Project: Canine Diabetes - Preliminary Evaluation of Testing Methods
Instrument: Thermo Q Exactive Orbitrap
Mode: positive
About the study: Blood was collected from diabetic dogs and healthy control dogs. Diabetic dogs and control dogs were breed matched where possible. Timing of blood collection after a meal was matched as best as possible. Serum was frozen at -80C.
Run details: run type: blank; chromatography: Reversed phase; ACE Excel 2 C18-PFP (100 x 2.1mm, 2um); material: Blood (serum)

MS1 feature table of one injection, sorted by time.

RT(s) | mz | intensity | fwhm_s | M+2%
960 | 140.0816 | 1.9e5 | 1 | -
960 | 89.5066 | 5.4e5 | 4 | -
960 | 113.0705 | 3.5e5 | 1 | -
960 | 128.1180 | 3.3e5 | 1 | -
960 | 110.9892 | 2.8e5 | 4 | -
960 | 126.1024 | 2.2e5 | 1 | -
960 | 111.9863 | 1.1e5 | 4 | -
960 | 153.1132 | 9.9e4 | 1 | -
960 | 103.0864 | 2.2e5 | 4 | -
960 | 833.5843 | 2.0e5 | 89 | -
961 | 92.5031 | 2.9e5 | 4 | -
961 | 332.2789 | 1.1e5 | 3 | -
961 | 114.5181 | 9.2e4 | 6 | -
961 | 420.7659 | 9.1e4 | 2 | -
961 | 337.2337 | 1.3e5 | 3 | -
961 | 315.2519 | 4.6e5 | 3 | -
961 | 113.0705 | 3.7e5 | 1 | -
961 | 128.1180 | 2.3e5 | 1 | -
961 | 100.0110 | 1.6e5 | 52 | -
961 | 112.0496 | 1.2e5 | 6 | -
961 | 108.0682 | 9.1e4 | 1 | -
962 | 126.1024 | 2.1e5 | 1 | -
962 | 89.5065 | 4.4e5 | 2 | -
962 | 111.0514 | 2.8e5 | 5 | -
962 | 92.5031 | 3.4e5 | 1 | -
962 | 89.0080 | 4.1e5 | 6 | -
962 | 111.1422 | 1.3e5 | 3 | -
962 | 84.0576 | 1.0e5 | 5 | -
962 | 110.9874 | 2.0e5 | 2 | -
964 | 92.0060 | 1.2e5 | 3 | -
964 | 235.1312 | 1.1e5 | 4 | -
964 | 331.2832 | 1.2e5 | 3 | -
964 | 255.6446 | 2.5e5 | 3 | -
964 | 92.5031 | 3.3e5 | 16 | -
964 | 128.1179 | 2.3e5 | 1 | -
964 | 113.0705 | 5.5e5 | 1 | -
964 | 99.0552 | 4.7e5 | 2 | -
964 | 103.0864 | 3.8e5 | 1 | -
964 | 81.0447 | 3.5e5 | 1 | -
964 | 87.0916 | 2.3e5 | 1 | -
965 | 91.0083 | 3.4e5 | 2 | -
965 | 282.2781 | 1.9e5 | 4 | -
965 | 111.9863 | 1.2e5 | 6 | -
965 | 110.8970 | 1.0e5 | 7 | -
965 | 796.6138 | 1.4e5 | 2 | -
965 | 389.2675 | 1.3e5 | 3 | -
966 | 258.9109 | 9.3e4 | 30 | -
967 | 81.5203 | 1.9e5 | 3 | -
967 | 84.0576 | 9.7e4 | 8 | -
967 | 89.5066 | 5.8e5 | 2 | -
967 | 93.5030 | 9.9e4 | 10 | -
967 | 207.0171 | 9.3e4 | 84 | -
967 | 91.0083 | 4.0e5 | 4 | -
967 | 422.2897 | 1.1e5 | 3 | -
968 | 427.2442 | 1.1e5 | 3 | -
968 | 127.1114 | 4.0e5 | 3 | -
968 | 70.9909 | 2.0e5 | 5 | -
968 | 429.3715 | 1.1e5 | 32 | -
968 | 114.5181 | 9.5e4 | 5 | -
969 | 149.0818 | 1.3e5 | 6 | -
969 | 108.0682 | 1.2e5 | 1 | -
970 | 89.5065 | 5.0e5 | 5 | -
970 | 103.0863 | 2.4e5 | 1 | -
970 | 113.0705 | 5.8e5 | 1 | -
970 | 81.5203 | 2.2e5 | 1 | -
970 | 140.0816 | 1.9e5 | 1 | -
970 | 123.0792 | 1.6e5 | 1 | -
970 | 128.0817 | 1.3e5 | 1 | -
971 | 81.0447 | 3.4e5 | 2 | -
972 | 78.9987 | 1.2e5 | 9 | -
972 | 128.1180 | 2.7e5 | 3 | -
972 | 126.1024 | 2.2e5 | 2 | -
972 | 128.0818 | 1.1e5 | 3 | -
972 | 153.1131 | 9.8e4 | 1 | -
972 | 103.0864 | 2.6e5 | 2 | -
972 | 796.6194 | 1.4e5 | 5 | -
973 | 89.0080 | 4.0e5 | 5 | -
973 | 111.0509 | 3.3e5 | 7 | -
973 | 81.0447 | 3.2e5 | 1 | -
973 | 87.0916 | 2.0e5 | 3 | -
973 | 70.9909 | 2.1e5 | 3 | -
973 | 81.5203 | 2.3e5 | 3 | -
974 | 91.0083 | 3.9e5 | 7 | -
974 | 92.0063 | 1.3e5 | 17 | -
974 | 91.0054 | 1.4e5 | 11 | -
974 | 101.5085 | 1.4e5 | 37 | -
974 | 119.0254 | 1.6e5 | 32 | -
974 | 113.0705 | 5.0e5 | 1 | -
974 | 140.0816 | 1.8e5 | 1 | -
975 | 89.5066 | 4.2e5 | 2 | -
975 | 103.0864 | 2.7e5 | 1 | -
975 | 87.0916 | 1.3e5 | 1 | -
975 | 110.9897 | 3.0e5 | 7 | -
975 | 81.5203 | 1.9e5 | 3 | -
975 | 70.9909 | 1.8e5 | 3 | -
975 | 103.9550 | 1.4e5 | 35 | -
976 | 89.5066 | 4.6e5 | 2 | -
976 | 422.2644 | 2.4e5 | 119 | -
976 | 126.1025 | 2.0e5 | 1 | -
976 | 113.0705 | 4.9e5 | 1 | -
976 | 422.7613 | 2.2e5 | 70 | -
976 | 140.0816 | 2.0e5 | 1 | -
976 | 111.9868 | 1.1e5 | 7 | -
976 | 123.0794 | 1.0e5 | 2 | -
976 | 128.0818 | 9.1e4 | 2 | -
977 | 84.0576 | 1.1e5 | 9 | -
977 | 89.0080 | 3.7e5 | 2 | -
977 | 91.0082 | 3.2e5 | 1 | -
977 | 81.5203 | 1.9e5 | 1 | -
977 | 112.0493 | 1.2e5 | 11 | -
979 | 74.0600 | 4.1e5 | 5 | -
979 | 81.5203 | 2.2e5 | 4 | -
979 | 89.5065 | 4.8e5 | 3 | -
979 | 89.0080 | 3.8e5 | 8 | -
979 | 91.0083 | 3.4e5 | 2 | -
979 | 93.5030 | 1.0e5 | 5 | -
979 | 111.0546 | 9.8e4 | 2 | -
979 | 70.9910 | 2.2e5 | 2 | -
979 | 135.0660 | 1.2e5 | 5 | -
980 | 111.0514 | 3.0e5 | 6 | -
980 | 112.0493 | 1.3e5 | 4 | -
980 | 113.0705 | 6.6e5 | 3 | -
980 | 140.0815 | 2.4e5 | 3 | -
980 | 151.0973 | 9.8e4 | 3 | -
981 | 87.0915 | 2.5e5 | 2 | -
981 | 113.1068 | 1.1e5 | 2 | -
981 | 90.5043 | 4.6e5 | 236 | -
981 | 128.1179 | 4.0e5 | 3 | -
981 | 126.1024 | 3.5e5 | 2 | -
981 | 111.0912 | 3.0e5 | 3 | -
981 | 128.0817 | 1.7e5 | 2 | -
981 | 123.0791 | 1.6e5 | 1 | -
981 | 153.1131 | 1.2e5 | 2 | -
981 | 131.0814 | 1.2e5 | 1 | -
981 | 108.0683 | 1.0e5 | 1 | -
982 | 103.0864 | 3.3e5 | 2 | -
982 | 122.0710 | 2.6e5 | 6 | -
982 | 70.9909 | 2.2e5 | 3 | -
982 | 163.0974 | 1.1e5 | 4 | -
982 | 115.0862 | 9.7e4 | 3 | -
982 | 142.0973 | 9.4e4 | 3 | -
982 | 101.0344 | 1.0e5 | 2 | -
982 | 153.1270 | 9.2e4 | 14 | -
982 | 99.0552 | 5.5e5 | 2 | -
983 | 110.9898 | 2.8e5 | 4 | -
983 | 796.6177 | 1.4e5 | 14 | -
983 | 111.9869 | 1.0e5 | 4 | -
983 | 111.0546 | 1.0e5 | 3 | -
983 | 89.5066 | 3.5e5 | 2 | -
983 | 92.5031 | 2.9e5 | 1 | -
983 | 92.0061 | 1.4e5 | 3 | -
984 | 81.5203 | 2.0e5 | 2 | -
984 | 772.5823 | 1.7e5 | 124 | -
984 | 89.5065 | 4.7e5 | 3 | -
984 | 128.1180 | 3.2e5 | 2 | -
984 | 103.0864 | 3.0e5 | 2 | -
984 | 140.0816 | 2.3e5 | 1 | -
984 | 108.0682 | 1.0e5 | 1 | -
984 | 101.0344 | 9.6e4 | 2 | -
984 | 87.0916 | 2.3e5 | 1 | -
984 | 70.9909 | 2.1e5 | 1 | -
985 | 111.9859 | 1.1e5 | 5 | -
985 | 81.5203 | 2.0e5 | 1 | -
986 | 91.0083 | 3.5e5 | 6 | -
986 | 421.7630 | 4.5e5 | 121 | -
986 | 92.5031 | 3.0e5 | 3 | -
986 | 111.0507 | 2.8e5 | 8 | -
986 | 92.0062 | 1.0e5 | 2 | -
986 | 445.3340 | 1.1e5 | 18 | -
986 | 111.1418 | 9.4e4 | 1 | -
987 | 113.0705 | 7.0e5 | 1 | -
987 | 128.1180 | 5.1e5 | 1 | -
987 | 103.0864 | 3.6e5 | 1 | -
987 | 126.1024 | 3.2e5 | 1 | -
987 | 89.0080 | 3.0e5 | 2 | -
987 | 87.0916 | 2.4e5 | 2 | -
987 | 112.0865 | 2.2e5 | 1 | -
987 | 153.1133 | 1.5e5 | 1 | -
987 | 110.9889 | 2.7e5 | 5 | -
987 | 70.9909 | 2.0e5 | 4 | -
987 | 81.5203 | 1.9e5 | 2 | -
988 | 93.5030 | 9.6e4 | 10 | -
988 | 796.6286 | 1.1e5 | 2 | -
989 | 140.0816 | 2.8e5 | 1 | -
989 | 123.0792 | 1.7e5 | 1 | -
989 | 108.0682 | 1.2e5 | 3 | -
990 | 81.5203 | 1.9e5 | 1 | -
990 | 89.0080 | 3.4e5 | 5 | -
990 | 110.9896 | 2.7e5 | 2 | -
990 | 70.9909 | 1.8e5 | 1 | -
990 | 111.9865 | 1.0e5 | 2 | -
991 | 92.5031 | 3.3e5 | 6 | -
991 | 103.0864 | 3.0e5 | 1 | -
991 | 87.0916 | 1.9e5 | 3 | -
992 | 103.0863 | 2.3e5 | 1 | -
993 | 110.9885 | 2.8e5 | 4 | -
993 | 111.9858 | 1.0e5 | 4 | -
993 | 113.0705 | 4.1e5 | 1 | -
993 | 128.1180 | 2.8e5 | 1 | -
993 | 126.1024 | 2.3e5 | 1 | -
993 | 140.0815 | 1.5e5 | 1 | -
993 | 128.0817 | 1.2e5 | 1 | -
993 | 111.0541 | 1.0e5 | 1 | -
993 | 153.1131 | 1.0e5 | 1 | -
994 | 92.5031 | 3.1e5 | 2 | -
995 | 113.0705 | 2.0e5 | 1 | -
995 | 70.9909 | 1.9e5 | 5 | -
995 | 92.5031 | 3.0e5 | 1 | -
996 | 423.2625 | 1.2e5 | 17 | -
996 | 84.0576 | 1.0e5 | 11 | -
996 | 89.5065 | 5.2e5 | 1 | -
996 | 91.0082 | 3.7e5 | 1 | -
996 | 89.0080 | 3.4e5 | 3 | -
996 | 111.0506 | 3.2e5 | 9 | -
996 | 103.0501 | 2.9e5 | 401 | -
996 | 112.0484 | 1.2e5 | 6 | -
996 | 114.5180 | 1.0e5 | 5 | -
996 | 85.0759 | 5.4e5 | 1 | -
996 | 113.0704 | 2.9e5 | 1 | -
996 | 140.0817 | 1.1e5 | 1 | -
996 | 110.9915 | 1.6e5 | 2 | -
997 | 70.9909 | 1.9e5 | 5 | -
997 | 100.0137 | 1.3e5 | 8 | -
997 | 392.2863 | 3.5e5 | 5 | -
997 | 285.6445 | 1.8e5 | 6 | -
997 | 149.0227 | 1.8e5 | 7 | -
997 | 81.5203 | 2.1e5 | 3 | -
997 | 91.0054 | 1.5e5 | 4 | -
998 | 413.2639 | 1.3e5 | 5 | -
998 | 773.5854 | 1.1e5 | 17 | -
998 | 98.9608 | 9.1e4 | 16 | -
998 | 91.0082 | 3.7e5 | 2 | -
998 | 84.0574 | 1.0e5 | 1 | -
999 | 89.5065 | 5.1e5 | 1 | -
999 | 92.0063 | 1.4e5 | 3 | -
999 | 796.6297 | 1.0e5 | 2 | -
999 | 84.0575 | 1.0e5 | 2 | -
999 | 818.6032 | 9.1e4 | 14 | -
1000 | 81.5203 | 2.0e5 | 4 | -
1000 | 112.0488 | 1.1e5 | 4 | -
1000 | 111.0509 | 2.8e5 | 4 | -
1000 | 796.6264 | 1.3e5 | 2 | -
1001 | 628.1931 | 6.2e5 | 3 | 45
1001 | 633.1479 | 1.0e5 | 3 | -
1002 | 140.9954 | 2.9e5 | 222 | -
1002 | 358.3667 | 3.0e5 | 6 | -
1002 | 89.5065 | 4.9e5 | 5 | -
1002 | 110.0230 | 2.0e5 | 3 | -
1003 | 84.0575 | 1.2e5 | 3 | -
1003 | 434.2632 | 1.2e5 | 20 | -
1004 | 91.0083 | 3.6e5 | 9 | -
1004 | 858.5958 | 9.1e4 | 18 | -
1004 | 84.0575 | 1.3e5 | 3 | -
1004 | 92.5031 | 3.1e5 | 3 | -
1005 | 81.5203 | 2.1e5 | 2 | -
1005 | 89.0080 | 3.2e5 | 2 | -
1005 | 111.9858 | 1.0e5 | 4 | -
1005 | 794.6062 | 2.3e5 | 85 | -
1006 | 112.0487 | 1.2e5 | 5 | -
1006 | 381.3505 | 9.6e4 | 19 | -
1006 | 111.0507 | 2.9e5 | 11 | -
1006 | 81.5203 | 2.1e5 | 2 | -
1006 | 734.5677 | 1.3e5 | 55 | -
1006 | 89.0080 | 2.8e5 | 1 | -
1006 | 110.0230 | 2.1e5 | 1 | -
1006 | 92.0064 | 1.3e5 | 2 | -
1006 | 139.9876 | 6.8e5 | 248 | -
1006 | 820.5781 | 1.3e5 | 34 | -
1006 | 795.6110 | 1.2e5 | 39 | -
1006 | 111.1418 | 1.1e5 | 2 | -
1007 | 110.8971 | 1.0e5 | 3 | -
1007 | 325.9364 | 9.9e4 | 25 | -
1007 | 114.5183 | 9.2e4 | 2 | -
1007 | 143.9583 | 3.1e5 | 207 | -
1007 | 111.0541 | 1.3e5 | 4 | -
1007 | 781.5519 | 2.0e5 | 22 | -
1007 | 90.5258 | 2.0e5 | 16 | -
1007 | 177.1130 | 1.2e5 | 67 | -
1007 | 89.0080 | 2.8e5 | 1 | -
1007 | 70.9909 | 2.2e5 | 6 | -
1008 | 92.5031 | 3.2e5 | 2 | -
1008 | 806.5649 | 2.1e5 | 202 | -
1008 | 796.6138 | 1.6e5 | 2 | -
1008 | 807.5682 | 1.1e5 | 28 | -
1008 | 83.0399 | 9.1e4 | 2 | -
1009 | 111.0661 | 1.5e5 | 18 | -
1009 | 407.7470 | 3.3e5 | 32 | -
1009 | 81.5203 | 2.2e5 | 2 | -
1009 | 74.0600 | 5.1e5 | 29 | -
1009 | 89.0080 | 3.7e5 | 3 | -
1009 | 93.5030 | 9.3e4 | 6 | -
1009 | 89.5065 | 5.1e5 | 5 | -
1010 | 116.5238 | 1.2e5 | 3 | -
1010 | 131.4936 | 9.7e4 | 6 | -
1010 | 408.7458 | 1.8e5 | 27 | -
1010 | 141.9830 | 2.6e5 | 243 | -
1010 | 182.0220 | 1.8e5 | 28 | -
1010 | 92.5031 | 3.1e5 | 8 | -
1010 | 84.0575 | 1.6e5 | 5 | -
1011 | 89.0080 | 3.3e5 | 2 | -
1011 | 91.0080 | 3.2e5 | 1 | -
1011 | 90.9766 | 2.0e5 | 20 | -
1011 | 230.0042 | 1.2e5 | 23 | -
1011 | 130.5332 | 1.3e5 | 13 | -
1011 | 420.7577 | 1.3e5 | 7 | -
1011 | 137.1071 | 1.3e5 | 25 | -
1011 | 206.1395 | 9.5e4 | 15 | -
1011 | 105.9533 | 1.1e5 | 23 | -
1011 | 93.5030 | 1.1e5 | 3 | -
1012 | 110.9904 | 2.6e5 | 1 | -
1012 | 330.2027 | 9.9e4 | 26 | -
1012 | 181.0140 | 2.8e5 | 57 | -
1012 | 102.0911 | 1.2e5 | 67 | -
1012 | 138.5410 | 1.1e5 | 17 | -
1012 | 89.5065 | 5.3e5 | 3 | -
1012 | 91.0083 | 3.5e5 | 4 | -
1012 | 122.0962 | 2.1e5 | 28 | -
1013 | 89.0080 | 2.9e5 | 8 | -
1013 | 131.4930 | 1.1e5 | 3 | -
1013 | 190.9777 | 1.0e5 | 30 | -
1013 | 111.9871 | 1.0e5 | 5 | -
1013 | 94.0650 | 1.6e5 | 15 | -
1013 | 92.0063 | 1.1e5 | 3 | -
1013 | 72.0808 | 1.1e5 | 17 | -
1013 | 183.0095 | 1.1e5 | 29 | -
1014 | 103.9550 | 2.4e5 | 29 | -
1014 | 114.5181 | 1.0e5 | 4 | -
1014 | 74.0600 | 5.4e5 | 4 | -
1014 | 89.5065 | 4.8e5 | 7 | -
1014 | 88.0756 | 2.3e5 | 8 | -
1014 | 152.0463 | 1.9e5 | 14 | -
1014 | 84.0575 | 1.5e5 | 3 | -
1014 | 188.9779 | 3.1e5 | 121 | -
1014 | 70.9909 | 1.6e5 | 3 | -
1014 | 139.0975 | 9.7e4 | 13 | -
1014 | 74.0600 | 5.8e5 | 6 | -
1014 | 780.5490 | 4.0e5 | 20 | -
1014 | 123.0914 | 3.3e5 | 39 | -
1014 | 81.0447 | 3.3e5 | 16 | -
1014 | 111.9856 | 9.3e4 | 1 | -
1015 | 165.1131 | 4.4e5 | 91 | -
1015 | 83.0401 | 9.8e4 | 6 | -
1015 | 409.2480 | 9.6e4 | 1 | -
1015 | 143.0812 | 3.0e5 | 123 | -
1015 | 145.9851 | 2.6e5 | 27 | -
1015 | 90.9766 | 1.9e5 | 7 | -
1015 | 92.0057 | 1.1e5 | 2 | -
1015 | 111.0508 | 2.8e5 | 6 | -
1015 | 796.6229 | 1.1e5 | 1 | -
1016 | 134.5294 | 3.8e5 | 26 | -
1016 | 70.9909 | 1.7e5 | 1 | -
1016 | 84.0574 | 1.6e5 | 2 | -
1016 | 174.9563 | 1.1e5 | 18 | -
1016 | 838.6245 | 4.5e5 | 93 | -
1016 | 110.9888 | 2.8e5 | 5 | -
1016 | 108.0807 | 2.0e5 | 18 | -
1016 | 248.1698 | 1.9e5 | 50 | -
1016 | 353.2181 | 1.2e5 | 21 | -
1016 | 93.5030 | 1.1e5 | 8 | -
1016 | 102.5354 | 2.2e5 | 26 | -
1016 | 106.0455 | 1.6e5 | 17 | -
1017 | 408.2485 | 1.9e5 | 24 | -
1017 | 123.0487 | 9.6e4 | 11 | -
1017 | 91.0083 | 3.3e5 | 3 | -
1017 | 185.9890 | 3.1e5 | 119 | -
1017 | 81.5203 | 2.5e5 | 5 | -
1017 | 215.9827 | 1.9e5 | 19 | -
1017 | 70.9909 | 1.8e5 | 4 | -
1017 | 71.0604 | 1.5e5 | 29 | -
1017 | 141.5279 | 1.5e5 | 25 | -
1017 | 114.0912 | 1.2e5 | 26 | -
1017 | 111.9875 | 1.1e5 | 3 | -
1017 | 102.0657 | 1.8e5 | 17 | -
1017 | 766.5718 | 1.1e5 | 7 | -
1017 | 187.9834 | 1.5e5 | 68 | -
1017 | 147.9833 | 1.1e5 | 27 | -
1018 | 92.5031 | 2.8e5 | 2 | -
1018 | 140.0678 | 1.5e5 | 16 | -
1018 | 112.0488 | 1.0e5 | 2 | -
1018 | 270.3146 | 1.9e5 | 5 | -
1018 | 134.0317 | 1.7e5 | 17 | -
1018 | 84.0574 | 1.6e5 | 1 | -
1018 | 100.0756 | 9.7e4 | 19 | -
1018 | 91.0081 | 3.2e5 | 1 | -
1018 | 110.0230 | 1.8e5 | 2 | -
1018 | 230.1393 | 1.2e5 | 27 | -
1019 | 217.9789 | 1.1e5 | 23 | -
1019 | 131.4933 | 1.1e5 | 2 | -
1019 | 102.1276 | 9.9e4 | 17 | -
1019 | 111.9860 | 9.7e4 | 2 | -
1019 | 102.0742 | 4.3e5 | 24 | -
1019 | 110.9889 | 2.5e5 | 2 | -
1019 | 227.0153 | 1.7e5 | 24 | -
1019 | 145.9536 | 1.2e5 | 107 | -
1019 | 81.5203 | 2.2e5 | 2 | -
1020 | 74.0964 | 1.4e5 | 19 | -
1020 | 104.1068 | 1.2e5 | 6 | -
1020 | 768.5881 | 1.2e5 | 6 | -
1020 | 839.6313 | 2.0e5 | 24 | -
1020 | 142.9910 | 1.2e5 | 55 | -
